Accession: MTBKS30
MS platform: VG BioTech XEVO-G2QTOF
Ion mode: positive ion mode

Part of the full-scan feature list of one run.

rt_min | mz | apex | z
1.39 | 145.965 | 2.5e1 | -
1.51 | 139.004 | 2.5e2 | -
10.89 | 283.271 | 7.2e1 | -
11.26 | 113.963 | 7.7e1 | -
11.64 | 122.962 | 2.4e1 | -
11.74 | 89.506 | 2.5e2 | -
11.88 | 149.931 | 1.6e2 | -
12.23 | 113.963 | 4.7e1 | -
12.42 | 113.959 | 3.8e1 | -
12.80 | 143.958 | 5.8e2 | -
12.80 | 99.969 | 4.9e2 | -
12.81 | 98.961 | 1.8e2 | -
